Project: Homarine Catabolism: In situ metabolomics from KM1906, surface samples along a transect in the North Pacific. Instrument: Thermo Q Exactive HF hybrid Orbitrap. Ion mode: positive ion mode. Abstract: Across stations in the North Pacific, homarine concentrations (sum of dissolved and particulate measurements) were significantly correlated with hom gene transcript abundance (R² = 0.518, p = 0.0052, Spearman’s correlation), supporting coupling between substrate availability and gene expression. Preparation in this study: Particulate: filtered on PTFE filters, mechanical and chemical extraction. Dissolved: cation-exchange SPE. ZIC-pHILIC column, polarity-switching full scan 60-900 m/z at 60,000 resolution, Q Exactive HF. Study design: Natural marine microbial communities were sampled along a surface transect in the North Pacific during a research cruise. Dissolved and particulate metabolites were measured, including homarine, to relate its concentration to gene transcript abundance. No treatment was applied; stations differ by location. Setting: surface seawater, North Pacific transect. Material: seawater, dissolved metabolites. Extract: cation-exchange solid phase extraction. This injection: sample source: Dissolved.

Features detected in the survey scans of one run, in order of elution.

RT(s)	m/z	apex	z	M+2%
1056	208.128	1.5e4	-	-
1057	164.930	4.8e4	-	-
1057	78.956	3.7e4	-	-
1057	452.882	3.0e4	-	-
1057	60.058	2.2e4	-	-
1057	82.053	1.7e4	-	-
1057	227.201	1.6e4	-	-
1057	151.097	1.8e4	-	-
1057	217.950	1.5e4	-	-
1057	84.058	1.5e4	-	-
1057	162.907	1.5e4	-	-
1058	229.199	1.7e4	-	-
1058	316.189	1.5e4	-	-
1059	77.039	4.7e4	-	-
1060	101.035	1.8e4	-	-
1060	195.138	1.5e4	-	-
1061	230.916	1.8e4	-	-
1061	214.906	1.7e4	-	-
1061	447.348	1.4e4	-	-
1062	123.081	1.5e4	-	-
1062	206.140	1.5e4	-	-
1062	172.133	1.4e4	-	-
1063	325.886	2.0e4	-	-
1063	111.040	1.5e4	-	-
1063	141.047	1.5e4	-	-
1063	213.078	1.4e4	-	-
1064	480.818	2.8e4	-	-
1064	340.268	1.8e4	-	-
1064	84.045	1.7e4	-	-
1064	425.856	1.7e4	-	-
1064	211.062	1.5e4	-	-
1064	179.064	1.4e4	-	-
1064	170.118	1.4e4	-	-
1065	124.040	1.8e4	-	-
1066	77.039	4.1e4	-	-
1066	662.770	2.3e4	-	-
1066	352.937	2.0e4	-	-
1066	404.871	1.9e4	-	-
1066	72.045	1.8e4	-	-
1067	264.893	4.5e4	-	-
1067	363.844	3.7e4	-	-
1067	423.915	2.6e4	-	-
1067	337.891	1.8e4	-	-
1068	384.830	3.6e4	-	-
1068	603.744	2.8e4	-	-
1068	590.716	2.6e4	-	-
1068	369.861	2.4e4	-	-
1068	495.849	2.4e4	-	-
1068	520.356	2.3e4	-	-
1068	830.615	2.0e4	-	-
1068	174.113	1.9e4	-	-
1068	182.165	1.4e4	-	-
1069	771.785	5.3e4	-	-
1069	322.826	3.6e4	-	-
1069	232.114	1.7e4	-	-
1069	166.050	1.7e4	-	-
1069	216.160	1.6e4	-	-
1069	522.818	1.5e4	-	-
1070	298.960	3.4e4	-	-
1070	366.911	2.4e4	-	-
1070	540.741	2.3e4	-	-
1070	400.900	2.3e4	-	-
1070	517.862	2.0e4	-	-
1070	619.773	1.7e4	-	-
1070	214.255	1.5e4	-	-
1070	754.759	6.7e4	-	-
1070	781.696	6.4e4	-	-
1070	597.792	6.1e4	1	-
1070	341.862	5.0e4	-	-
1070	319.880	4.7e4	-	-
1070	592.836	3.7e4	-	-
1070	535.780	3.6e4	-	-
1070	516.864	3.6e4	-	-
1070	624.729	3.3e4	-	-
1070	579.781	3.2e4	-	-
1070	576.806	2.9e4	-	-
1070	574.826	2.3e4	-	-
1070	490.894	2.2e4	-	-
1070	276.964	2.2e4	-	-
1070	359.873	2.1e4	-	-
1070	786.651	2.0e4	-	-
1070	212.165	2.0e4	-	-
1070	557.762	1.9e4	-	-
1070	90.056	1.9e4	-	-
1070	403.875	1.9e4	-	-
1070	149.117	1.9e4	-	-
1070	130.065	1.5e4	-	-
1070	591.810	1.5e4	-	-
1070	439.884	1.4e4	-	-
1070	347.867	1.4e4	-	-
1070	173.081	1.4e4	-	-
1071	798.722	5.7e4	-	-
1071	542.891	4.2e4	-	-
1071	788.811	3.8e4	-	-
1071	581.762	3.0e4	-	-
1071	759.714	3.0e4	-	-
1071	526.774	1.7e4	-	-
1071	360.181	1.6e4	-	-
1071	101.080	1.6e4	-	-
1071	104.107	1.5e4	-	-
